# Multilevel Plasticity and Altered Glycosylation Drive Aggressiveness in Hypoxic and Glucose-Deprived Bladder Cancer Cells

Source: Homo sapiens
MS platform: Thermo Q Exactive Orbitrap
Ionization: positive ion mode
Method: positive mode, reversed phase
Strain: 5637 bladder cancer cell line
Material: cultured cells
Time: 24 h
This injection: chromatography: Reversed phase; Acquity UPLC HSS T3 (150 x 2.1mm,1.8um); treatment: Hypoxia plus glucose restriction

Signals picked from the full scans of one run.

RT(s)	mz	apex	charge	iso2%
893	420.3318	3.9e4	-	-
894	186.2217	5.1e4	-	-
894	1002.7039	4.1e4	-	-
896	149.0599	5.8e4	-	-
896	138.0909	5.0e4	-	-
896	477.4284	4.6e4	-	-
896	196.0250	4.5e4	-	-
896	174.1200	4.0e4	-	-
897	216.1746	6.5e4	-	-
897	178.1589	5.4e4	-	-
897	639.5514	4.6e4	-	-
897	509.4908	4.2e4	-	-
898	155.1066	5.3e4	-	-
898	550.5577	5.1e4	-	-
898	174.1356	4.8e4	-	-
898	534.4580	4.7e4	-	-
898	317.1145	4.6e4	-	-
898	242.2840	4.5e4	-	-
900	136.0050	3.3e5	-	-
900	195.0653	5.1e4	-	-
900	213.0230	5.1e4	-	-
900	174.0665	4.9e4	-	-
900	635.5590	4.8e4	-	-
900	281.1651	4.6e4	-	-
900	134.0603	4.4e4	-	-
900	485.4906	4.2e4	-	-
900	190.1225	3.8e4	-	-
901	136.0411	1.1e5	-	-
901	678.5045	6.1e4	-	-
901	566.5862	5.6e4	-	-
901	605.5306	5.0e4	-	-
901	482.4048	4.8e4	-	-
901	497.4896	4.8e4	-	-
901	127.0616	4.6e4	-	-
901	483.4748	4.5e4	-	-
901	161.1323	4.1e4	-	-
901	136.9822	4.0e4	-	-
901	690.5395	3.8e4	-	-
903	549.4284	7.3e4	-	-
903	163.1117	7.0e4	-	-
903	129.1105	5.2e4	-	-
903	137.0595	5.2e4	-	-
903	143.1064	5.1e4	-	-
903	109.0845	5.1e4	-	-
904	509.4732	4.6e4	-	-
904	512.5190	4.1e4	-	-
905	834.5977	1.9e5	1	-
905	862.6216	1.7e5	1	-
905	789.6166	1.6e5	-	-
905	708.5431	1.2e5	-	-
905	599.5616	6.5e4	-	-
905	981.7253	6.5e4	-	-
905	757.5554	5.6e4	-	-
905	125.0001	5.1e4	-	-
905	118.1229	4.2e4	-	-
907	166.0486	4.9e4	-	-
907	611.1831	4.9e4	-	-
907	90.0749	4.7e4	-	-
908	623.5589	4.3e4	-	-
908	773.5867	4.2e4	-	-
908	206.1175	4.0e4	-	-
909	137.1069	5.3e4	-	-
911	229.1992	4.6e4	-	-
911	131.0688	4.3e4	-	-
911	835.2372	4.0e4	-	-
912	291.2528	4.9e4	-	-
912	603.5138	4.2e4	-	-
913	996.7458	3.2e5	-	-
913	161.0960	6.5e4	-	-
913	150.0862	5.4e4	-	-
913	447.3468	4.5e4	-	-
913	174.1893	4.4e4	-	-
915	1024.6731	1.2e5	-	-
915	154.1227	5.3e4	-	-
915	125.0599	5.1e4	-	-
915	211.1692	4.3e4	-	-
915	550.5596	4.0e4	-	-
915	757.5539	4.0e4	-	-
915	626.5395	3.8e4	-	-
915	199.1693	3.7e4	-	-
915	419.3152	3.4e4	-	-
916	649.5350	5.1e4	-	-
916	150.0310	4.5e4	-	-
916	175.0813	4.4e4	-	-
916	81.0177	3.7e4	-	-
917	565.5373	3.2e5	-	-
917	136.0374	2.2e5	-	-
917	81.3944	6.7e4	-	-
917	796.6172	4.9e4	-	-
917	591.5522	4.3e4	-	-
919	136.0052	2.5e5	-	-
919	1025.6766	6.5e4	-	-
919	633.5435	5.8e4	-	-
919	759.2192	5.6e4	-	-
919	85.0848	5.1e4	-	-
919	164.1070	4.3e4	-	-
919	178.1587	4.1e4	-	-
920	124.0760	5.0e4	-	-
921	135.0134	4.4e4	-	-
921	558.5298	4.4e4	-	-
921	105.0703	4.2e4	-	-
923	704.5204	8.3e4	-	-
923	136.0339	7.7e4	-	-
923	529.5004	6.0e4	-	-
923	769.5910	4.7e4	-	-
923	670.4655	4.5e4	-	-
923	317.1148	4.3e4	-	-
924	578.5856	5.4e4	-	-
924	536.5184	4.2e4	-	-
927	720.5511	8.4e4	-	-
928	136.0393	2.0e5	-	-
929	754.5335	3.3e5	1	-
929	533.4538	2.6e5	-	-
929	271.1877	2.0e5	-	-
929	519.4380	1.5e5	-	-
931	128.0820	3.2e5	-	-
931	436.8776	2.9e5	-	-
931	132.0808	2.8e5	-	-
931	165.1135	2.6e5	-	-
931	88.1127	2.6e5	-	-
931	100.0874	2.4e5	-	-
931	142.0975	2.4e5	-	-
931	141.1134	2.3e5	-	-
931	125.0823	2.3e5	-	-
931	161.1073	2.2e5	-	-
931	440.8695	1.9e5	-	-
931	161.0242	1.2e5	-	-
931	371.8846	1.1e5	-	-
932	171.0056	3.4e5	-	-
932	433.8550	3.1e5	-	-
932	427.8380	2.8e5	-	-
932	400.8769	2.8e5	-	-
932	372.8822	2.7e5	-	-
932	453.8889	2.6e5	-	-
932	232.9280	2.5e5	-	-
932	273.9546	2.3e5	-	-
932	295.9683	2.0e5	-	-
932	259.9368	1.8e5	-	-
932	90.0919	1.8e5	-	-
932	241.9641	1.6e5	-	-
932	258.0648	1.5e5	-	-
932	146.4995	1.5e5	-	-
932	496.8221	1.4e5	-	-
932	102.0620	1.4e5	-	-
932	300.2014	1.3e5	-	-
932	168.0102	1.3e5	-	-
932	344.2275	1.2e5	-	-
932	155.5047	1.1e5	-	-
932	71.9526	1.0e5	-	-
932	186.0437	9.5e4	-	-
932	127.0729	8.9e4	-	-
932	165.0509	6.9e4	-	-
933	104.0307	3.1e5	-	-
933	110.0235	3.0e5	-	-
933	233.9147	2.8e5	-	-
933	434.8519	2.7e5	-	-
933	400.8399	2.4e5	-	-
933	96.9724	2.3e5	-	-
933	428.8348	2.2e5	-	-
933	235.9136	2.1e5	-	-
933	186.9810	2.1e5	-	-
933	468.8284	1.9e5	-	-
933	229.8929	1.9e5	-	-
933	326.8841	1.7e5	-	-
933	92.5229	1.6e5	-	-
933	140.9957	1.4e5	-	-
933	416.8485	1.4e5	-	-
933	90.5076	1.4e5	-	-
933	214.0148	1.4e5	-	-
933	98.5156	1.4e5	-	-
933	285.8577	1.3e5	-	-
933	311.9087	1.3e5	-	-
933	100.0148	1.3e5	-	-
933	155.0538	1.2e5	-	-
933	173.9293	1.1e5	-	-
933	81.5188	8.9e4	-	-
934	158.9861	2.4e5	-	-
934	99.5128	2.3e5	-	-
934	192.9763	2.1e5	-	-
934	94.5473	2.0e5	-	-
934	215.1253	1.7e5	-	-
934	141.0508	1.5e5	-	-
934	105.4925	1.5e5	-	-
934	338.8695	1.4e5	-	-
934	299.9230	1.3e5	-	-
934	209.9459	1.3e5	-	-
934	102.0072	1.2e5	-	-
934	100.5105	1.0e5	-	-
934	83.0152	9.4e4	-	-
934	444.8073	7.7e4	-	-
936	94.5460	3.4e5	-	-
936	190.9793	3.4e5	-	-
936	157.0835	3.3e5	-	-
936	114.0174	2.8e5	-	-
936	129.0523	2.8e5	-	-
936	162.9844	2.5e5	-	-
936	243.9215	2.2e5	-	-
936	123.9549	2.2e5	-	-
936	115.0158	2.0e5	-	-
936	286.8544	1.6e5	-	-
